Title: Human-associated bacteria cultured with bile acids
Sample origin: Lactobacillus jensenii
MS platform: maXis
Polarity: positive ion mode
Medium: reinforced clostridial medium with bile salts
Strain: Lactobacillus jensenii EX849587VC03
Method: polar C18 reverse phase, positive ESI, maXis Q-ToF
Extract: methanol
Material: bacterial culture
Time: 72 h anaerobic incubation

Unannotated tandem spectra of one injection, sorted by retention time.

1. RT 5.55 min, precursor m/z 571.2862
m/z: 90.9756 120.0816 156.0414 157.0506 164.9238 198.1250 202.0951 222.9037 226.9543 230.9644 252.8931 270.8958 271.9639 274.9101 278.0633 310.8644 318.8650 324.9994 328.8625 336.8911 342.8766 348.8745 352.9263 354.8958 388.9918 404.9544 428.1845 436.8735 437.1238 437.1913 438.1967 439.1997 441.2352 462.7712 462.8205 477.9247
Relative intensity: 7 7 6 7 7 7 6 6 6 6 6 8 7 7 9 9 7 7 6 10 7 9 10 11 6 6 9 6 6 100 25 6 6 9 6 6

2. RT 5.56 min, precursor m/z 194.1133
m/z: 77.0056 79.9804 84.9616 94.0663 99.0024 100.9344 103.0531 107.0491 108.0506 111.0422 111.9612 113.0611 114.9559 121.0292 124.1183 127.0858 133.0659 134.0746 134.9460 135.0436 136.0482 137.0481 150.8931
Relative intensity: 7 5 7 7 8 8 8 100 6 9 10 12 6 6 7 5 8 6 8 95 32 6 5

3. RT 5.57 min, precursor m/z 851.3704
m/z: 129.1029 174.9549 236.1063 238.9689 256.9615 314.1722 325.9194 338.8637 364.1873 382.1990 410.8550 437.1949 438.1977 440.2086 448.9914 534.8142 535.2218 546.3283 562.8442 572.8495 576.9394 578.7932 631.9409 634.8108 652.4745 671.7862 676.7551 700.6981 704.8734 714.7300 732.8419 757.8870 764.9487 773.3275 820.7693 846.9739
Relative intensity: 7 8 8 8 6 7 14 8 7 6 7 100 68 10 7 10 8 15 8 7 9 6 7 6 7 6 7 7 6 10 7 9 9 8 10 8

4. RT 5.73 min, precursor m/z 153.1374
m/z: 80.0496 81.0701 84.9590 96.0789 96.9391 102.9626 107.0459 108.0829 128.9846 153.1391
Relative intensity: 14 12 11 9 7 10 8 13 6 100

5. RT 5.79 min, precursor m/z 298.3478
m/z: 83.0845 84.0756 85.1007 95.0844 116.9956 120.0889 125.0011 147.0046 157.0158 158.9228 165.0573 172.8847 173.0514 186.2202 187.2150 204.9287 205.0512 212.9423 214.1382 214.2574 238.0386 247.0110 253.1772 274.9615 276.1524 278.1861 283.2421 296.2997 298.3445
Relative intensity: 9 9 11 10 8 8 7 10 9 12 8 6 11 61 7 9 7 7 4 8 7 9 8 4 9 10 15 6 100

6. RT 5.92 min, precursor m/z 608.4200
m/z: 107.0835 121.1012 135.1194 149.1316 175.1493 181.1229 195.1369 201.1654 207.1400 215.1759 247.1697 261.1879 275.2000 321.2583 339.2640 357.2786 358.2831 359.2847 394.2649 394.7634 403.2697 403.7690 412.2739 412.7728 413.2317 431.2488 432.2477 433.2525 449.2570 450.2610 451.2643 467.2686 468.2709 471.2610 599.9214 608.4210
Relative intensity: 1 1 1 2 1 2 4 2 2 2 3 2 2 3 4 100 26 2 2 1 2 3 7 3 2 13 4 1 23 7 1 13 3 2 2 3

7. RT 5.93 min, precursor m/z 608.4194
m/z: 105.0695 107.0860 135.1180 149.1332 161.1321 181.1195 195.1391 203.1786 215.1781 221.1510 243.2061 247.1714 249.1908 261.1882 275.1970 321.2610 339.2652 357.2793 358.2823 359.2864 394.2609 403.2638 403.7702 412.2726 412.7715 413.2343 414.2366 421.2816 431.2482 432.2468 433.2490 449.2573 450.2590 467.2675 468.2784 608.4155
Relative intensity: 2 1 2 2 2 1 2 3 2 2 2 2 1 2 2 4 4 100 26 4 2 4 2 3 4 2 1 2 11 4 1 28 6 16 5 2

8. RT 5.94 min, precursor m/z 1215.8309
m/z: 431.2534 437.2643 449.2580 627.3992 823.5386 824.5433 825.5448 826.5494 827.5298 829.5577 830.5635
Relative intensity: 3 7 1 1 100 49 15 4 2 14 4

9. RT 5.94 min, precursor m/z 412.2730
m/z: 81.0700 93.0689 109.1019 119.0861 121.0996 133.0996 135.1155 147.1194 149.0952 149.1282 153.0950 161.1324 163.1499 175.1458 179.1057 181.1209 187.1511 201.1621 215.1803 221.1539 229.1898 235.1688 243.2086 247.1682 249.1876 257.2243 261.1842 262.1946 263.2036 301.2154 321.2590 339.2659 357.2775 358.2825 395.2306 396.2417
Relative intensity: 4 4 4 5 3 3 4 7 3 3 2 7 5 8 3 5 6 5 6 10 3 7 4 9 3 3 3 5 3 4 4 6 100 24 7 2

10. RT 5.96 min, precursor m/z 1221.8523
m/z: 357.2787 415.2726 435.2515 437.2649 438.2664 439.2750 455.2711 467.2584 628.4203 757.5234 775.5330 809.5714 823.5361 824.5401 825.5442 826.5463 827.5314 828.5322 829.5543 830.5602 831.3493 831.5630 832.2672 832.5568 1105.9396 1117.9061
Relative intensity: 2 2 1 47 13 2 2 1 1 2 1 1 8 19 21 6 5 5 100 56 1 16 1 1 1 1

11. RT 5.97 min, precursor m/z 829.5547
m/z: 83.0587 107.0824 285.8840 357.2708 386.9250 415.2820 416.2981 424.2579 427.3503 429.1671 433.2899 434.2962 435.2836 436.9472 437.1433 437.1960 437.2633 438.1985 438.2672 439.2691 455.2803 500.2122 522.8487 536.3116 592.8660 620.9149 628.3752 628.9090 636.3947 648.3964 755.5045 757.5056 759.5085 825.5380 826.5469 829.5593
Relative intensity: 2 2 2 4 2 7 2 2 1 2 7 2 3 2 2 14 100 5 18 2 2 2 2 2 2 2 1 2 2 2 1 3 2 3 3 2

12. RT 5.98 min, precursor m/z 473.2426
m/z: 80.0219 80.9475 82.9450 88.9543 98.9776 200.9554 221.1080 229.1653 249.1859 250.1819 253.1485 290.1024 339.2876 357.2733 359.1882 366.1920 392.7100 394.1381 395.2169 396.2376 413.2423 415.2781 416.2760 417.0700 427.2142 431.2448 432.2549 433.2867 434.2939 437.2608 439.2495 449.2574 450.2571 467.2606 469.4278 473.2360
Relative intensity: 12 70 34 17 16 12 10 9 10 12 13 13 12 11 14 10 13 10 7 7 34 65 7 10 8 57 16 9 13 100 12 44 9 23 11 33

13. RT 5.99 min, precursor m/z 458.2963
m/z: 135.1143 143.1165 148.1146 177.1203 203.1423 235.1850 241.1948 259.1046 261.1889 262.9678 275.2006 294.0075 299.0607 299.1372 322.2644 351.1635 357.2810 358.2794 395.2210 399.2538 413.2328 415.2814 416.2879 417.2834 431.2509 432.2689 433.1517 433.2920 434.2964 435.2943 449.2612 450.2132 450.2670 451.2448 453.2549 455.2250
Relative intensity: 3 2 2 2 2 2 2 2 2 3 3 2 2 3 2 3 5 2 2 3 3 100 30 5 9 3 2 11 4 2 8 2 2 2 2 2

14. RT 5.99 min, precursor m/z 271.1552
m/z: 95.0834 98.0647 99.0814 107.0828 125.0565 128.0786 167.1421 169.0384 185.2060 186.2201 187.1165 197.0448 215.1285 221.0808 223.1150 231.1203 256.9395
Relative intensity: 68 100 59 48 50 68 64 98 59 75 96 77 96 55 59 68 73

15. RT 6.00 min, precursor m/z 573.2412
m/z: 80.9478 124.0471 131.0696 153.9328 174.9552 257.8328 281.1206 287.0310 302.8931 317.2093 342.9586 353.1672 357.2850 357.8479 368.7749 371.0029 371.0330 394.8753 413.2385 431.2443 435.2307 437.2621 438.2664 460.8150 462.2271 462.2539 505.2473 513.1711 525.1459 528.2854 547.1486 560.2623
Relative intensity: 8 4 12 7 12 7 14 7 9 7 9 8 12 6 7 8 5 6 8 7 10 100 44 13 8 8 16 9 5 6 8 6

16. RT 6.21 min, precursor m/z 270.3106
m/z: 88.0813 95.0826 97.0620 100.9396 102.1278 115.0735 159.9451 161.0372 166.0833 186.1743 186.2228 191.0704 226.2331 232.1676
Relative intensity: 69 44 43 42 29 49 38 46 62 44 100 32 33 37

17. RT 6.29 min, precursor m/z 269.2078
m/z: 133.0646 186.2218 187.2226 188.0932 196.9783 213.1311 217.1878 246.0917
Relative intensity: 17 100 16 11 17 30 12 26

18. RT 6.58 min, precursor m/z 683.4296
m/z: 80.9489 128.9513 158.9668 167.1382 200.9458 205.0452 223.0611 239.1498 254.9046 257.1120 285.0116 295.8769 304.1768 306.9546 345.1597 346.7892 350.2169 404.8939 411.1085 445.1166 481.2524 594.1536 614.9939 622.7776 677.4481 683.4331
Relative intensity: 6 6 12 5 5 7 5 7 6 5 5 6 4 4 4 4 8 9 4 4 6 6 5 3 4 100

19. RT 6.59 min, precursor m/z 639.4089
m/z: 86.0622 90.9750 146.9162 158.9639 184.8899 199.0943 200.9520 200.9695 228.8767 229.1231 237.1100 242.8507 252.8790 281.0763 301.1545 309.0306 311.1964 334.1546 335.2287 336.2586 345.1339 346.7920 374.9115 437.0277 437.2586 495.1324 495.7806 520.1956 570.4566 574.6895 580.3268 600.9736 637.5246 639.4135
Relative intensity: 8 5 3 4 10 6 8 6 6 7 4 3 9 10 5 4 3 6 7 5 4 3 5 5 11 7 4 5 7 4 5 4 3 100

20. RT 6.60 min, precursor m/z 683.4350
m/z: 127.0382 200.9529 211.0576 218.0477 225.0440 226.8810 250.9350 267.9993 272.9767 286.8139 294.8579 302.2054 342.7905 343.2249 346.2469 351.2072 355.2647 378.2438 450.3313 482.9422 491.3062 499.1655 516.9537 520.9305 521.1647 538.8619 548.9701 591.3682 645.2479 647.3472 679.4662 680.4086 683.4325
Relative intensity: 3 10 4 4 3 4 4 5 4 3 5 4 4 6 6 3 6 3 4 4 5 7 4 4 2 4 4 3 5 5 4 4 100

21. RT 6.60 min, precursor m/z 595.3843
m/z: 90.9792 158.0516 169.8899 200.9521 211.1449 226.9504 232.9085 237.0985 243.1178 252.8745 253.8694 254.9047 256.9990 284.8440 288.1717 291.1530 312.1614 314.3321 320.8606 320.9452 325.0621 336.9155 338.3448 356.1311 409.0951 420.8609 452.4330 454.2659 458.8395 592.3745 593.2527 593.3623 595.3807
Relative intensity: 3 5 3 3 3 4 2 3 3 5 4 3 4 3 4 5 4 4 6 4 2 5 4 4 3 3 3 2 3 4 4 7 100

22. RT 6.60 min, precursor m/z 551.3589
m/z: 80.9466 158.9665 163.1102 184.8881 200.9518 204.0975 210.0489 226.9558 262.9026 284.2951 288.1435 312.3250 345.2271 346.2268 374.9598 377.2286 394.9071 410.1800 425.2164 437.2470 437.2669 486.3636 506.2762 512.4782 548.3932 548.5206 549.6196 551.3521
Relative intensity: 5 6 5 10 5 6 6 5 4 12 8 5 10 4 6 5 3 5 6 4 6 7 6 4 4 10 5 100

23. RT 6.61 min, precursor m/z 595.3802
m/z: 90.9799 98.0332 102.0904 107.0821 128.9535 158.9615 184.8399 184.8950 190.8874 200.9486 201.0738 208.0666 208.9317 245.8469 252.8761 254.8748 255.7628 277.1029 321.8631 331.1644 338.9967 341.2773 353.1239 367.9615 388.8550 415.2815 454.2751 465.3252 518.1623 549.2490 576.1974 578.5201 591.8741 592.3907 593.3977 595.3801
Relative intensity: 5 3 2 3 2 9 2 5 3 5 3 3 3 2 15 3 3 3 3 3 2 3 3 4 5 3 4 5 3 4 2 3 2 6 3 100

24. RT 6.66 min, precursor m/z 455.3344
m/z: 88.0374 93.0683 117.0865 121.1034 122.9472 128.9532 184.8864 185.8803 190.0973 284.8257 318.2097 435.2314 455.3360
Relative intensity: 3 4 4 4 4 3 18 3 5 4 3 6 100

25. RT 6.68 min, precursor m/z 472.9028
m/z: 90.9754 168.9926 184.8825 200.9518 201.9538 202.0715 212.2351 270.9588 312.2584 320.8712 334.1134 355.1149 370.8603 413.2238 416.3063 428.1053 447.2584 453.4057 471.3237
Relative intensity: 43 12 17 100 18 13 22 26 24 29 22 20 18 29 19 19 27 18 24

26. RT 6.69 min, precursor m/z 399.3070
m/z: 165.0698 169.0894 185.8920 187.0658 279.0685 284.8527 291.2769 293.2489 310.2157 310.9149 311.0573 311.2746 397.2823 399.3092
Relative intensity: 6 9 6 6 6 9 8 8 8 8 8 8 12 100

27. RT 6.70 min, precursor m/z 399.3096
m/z: 90.9749 114.1272 184.8884 223.1422 235.0346 313.1570 369.0759 395.3834 399.3060
Relative intensity: 10 11 11 8 12 7 9 5 100

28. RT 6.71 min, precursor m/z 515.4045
m/z: 83.0631 84.0548 128.9546 174.9484 175.0195 183.1024 184.8894 186.8873 195.1712 204.9875 210.2283 224.8735 256.2633 257.2639 266.8754 283.2642 284.2802 287.8271 292.8738 311.8051 330.8766 355.2239 374.8329 453.2038 454.2357 477.2721 512.2845 512.5132 513.4453 513.4955
Relative intensity: 100 32 24 18 20 27 60 22 24 24 29 31 76 30 15 30 37 23 22 14 21 30 24 30 28 24 16 55 26 19

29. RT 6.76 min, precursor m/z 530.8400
m/z: 158.9662 184.8910 200.9455 218.9864 221.0082 226.9522 228.2337 258.9832 279.1655 329.1687 332.2393 333.1061 336.0280 346.7855 348.0764 348.8262 444.3190 458.3554
Relative intensity: 13 15 12 19 14 100 17 16 13 20 14 9 17 12 17 17 20 13

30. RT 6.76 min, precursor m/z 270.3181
m/z: 102.1227 158.0709 184.2126 186.2267 255.1428 270.3180
Relative intensity: 4 7 11 29 7 100

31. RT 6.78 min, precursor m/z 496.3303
m/z: 83.0601 90.9762 132.9919 158.9621 184.8875 185.8899 219.0638 226.8739 226.9513 231.2509 237.1467 269.2516 293.0007 316.2060 320.8647 354.2687 394.1561 395.2874 434.3226 450.2830 454.9521 455.9711 479.3202 496.3326
Relative intensity: 14 41 8 100 18 11 7 9 82 5 10 9 7 8 9 8 15 5 12 14 6 6 7 94

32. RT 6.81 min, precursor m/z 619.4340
m/z: 90.9755 167.9430 212.9530 214.0157 266.9297 267.9403 288.9320 311.9817 312.9462 319.8943 329.9482 331.9522 337.1634 351.9581 352.9721 353.1735 391.1960 393.9653 394.9627 395.9554 396.9557 413.9741 415.9668 416.9777 435.9821 475.9960 477.9929 478.9853 484.7245 488.6986 540.0076 541.0093 553.1005 558.0115 584.3635 619.4387
Relative intensity: 10 8 7 9 9 9 7 7 7 7 7 14 9 19 7 11 7 27 10 8 8 17 18 10 7 18 27 14 8 8 100 31 11 36 7 43

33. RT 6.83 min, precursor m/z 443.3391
m/z: 80.9460 102.0978 107.9662 120.0814 128.9545 130.0401 131.0990 147.0568 159.9702 184.8850 262.1291 285.1287 287.1520 323.2110 360.0316 377.2446 387.1823 423.2833 441.3252 443.3333
Relative intensity: 10 6 6 6 18 6 3 5 7 6 4 5 6 6 7 6 7 4 5 100

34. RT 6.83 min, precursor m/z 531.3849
m/z: 90.9762 119.0873 132.9892 158.9672 187.1575 224.8824 226.9485 240.9127 243.2487 252.8772 284.2671 311.2945 311.3347 320.8670 329.0925 335.2520 343.0305 347.7985 350.8094 391.3114 427.2526 438.2631 473.3787 528.3906 529.3543 529.4022 531.3850
Relative intensity: 4 10 5 16 4 10 5 4 5 9 12 11 8 4 8 5 4 4 4 5 4 4 5 6 5 3 100

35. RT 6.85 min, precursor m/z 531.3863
m/z: 81.0695 90.9757 158.9628 182.8897 200.9508 203.0675 224.8743 226.9590 283.2669 284.2671 346.7914 350.9085 378.7067 385.0888 413.2883 418.8841 444.7599 450.9908 486.1769 491.0138 528.4891 528.6669 529.5641 531.3815
Relative intensity: 11 15 29 8 13 10 10 7 11 10 7 8 10 8 13 7 8 5 9 8 6 7 9 100

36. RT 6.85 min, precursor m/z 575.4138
m/z: 81.0681 165.0919 181.1214 184.8960 200.9543 202.0919 238.9406 239.0041 252.8726 277.1336 289.2566 301.2087 322.2043 337.1591 388.9926 407.7515 414.7645 437.2694 439.2935 452.1643 495.0129 503.2959 513.2070 529.3314 553.2850 559.4033 573.4705 575.4110
Relative intensity: 7 5 5 6 15 6 9 6 5 7 4 6 6 9 12 5 6 12 5 5 6 5 15 4 6 8 4 100

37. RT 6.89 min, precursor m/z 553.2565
m/z: 132.9889 158.9563 188.9233 194.0915 215.0237 216.0970 226.9514 240.0973 259.1026 263.1611 265.1176 279.1351 293.1191 298.3570 321.2004 324.8360 344.1381 365.0622 419.1908 437.2676 448.3635 480.2277 486.0762 487.1010 490.2204 497.2961 550.6263 551.3008 551.5648 551.6298 553.2549
Relative intensity: 3 5 5 3 4 3 9 5 4 4 5 4 3 4 4 3 3 4 21 6 3 4 3 5 4 4 48 3 5 50 100

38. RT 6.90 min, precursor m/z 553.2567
m/z: 83.0588 109.1011 147.0047 185.8944 200.9517 215.9694 216.9384 221.1124 252.8744 285.0329 285.1273 292.9045 295.0982 299.3309 309.2814 323.1793 326.2217 346.3243 346.7899 353.2587 384.7835 391.2650 395.2544 403.1881 405.1536 419.1921 420.1873 437.2636 492.5083 497.7408 516.2068 525.2611 550.6286 551.3557 551.6380 553.2539
Relative intensity: 2 2 2 1 3 1 2 2 2 2 2 2 2 2 2 1 3 2 2 1 2 2 2 2 2 4 3 2 2 2 2 2 31 2 15 100

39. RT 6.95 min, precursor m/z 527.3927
m/z: 90.9751 120.0503 120.9884 127.0790 158.9586 184.8884 188.9589 190.9187 194.9934 200.9620 216.9410 243.0936 252.8747 252.9736 257.2686 267.1137 278.1870 283.2605 284.8459 291.9524 311.1917 311.2988 318.8477 320.8639 339.1106 366.2464 444.4283 479.2401 484.2888 508.4197 524.8671 525.2586 525.2969 525.3544 525.5198 527.3907
Relative intensity: 6 3 2 2 3 13 3 4 3 4 3 2 11 3 3 2 2 3 2 2 3 3 3 3 3 3 2 2 2 3 3 2 4 8 2 100

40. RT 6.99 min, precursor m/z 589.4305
m/z: 115.0539 184.8863 190.9290 200.9506 210.0703 226.9355 248.1380 252.8800 252.9756 258.0744 263.0019 284.8373 310.8415 310.9267 320.1688 320.8573 329.2495 338.9873 385.2395 388.3444 389.2115 412.3605 420.0797 454.9669 457.2614 465.0146 471.1686 580.7658 587.4602 587.5502 589.4292
Relative intensity: 7 8 5 6 7 6 3 26 5 8 4 4 5 4 6 6 6 6 6 7 4 5 5 3 5 8 3 4 4 6 100

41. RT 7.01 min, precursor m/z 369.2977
m/z: 83.0853 123.0449 153.1272 158.9613 164.9373 180.9401 184.8972 226.9547 250.0959 301.2101 312.3398 339.0288 369.2964
Relative intensity: 10 9 13 8 13 8 9 12 10 11 9 10 100
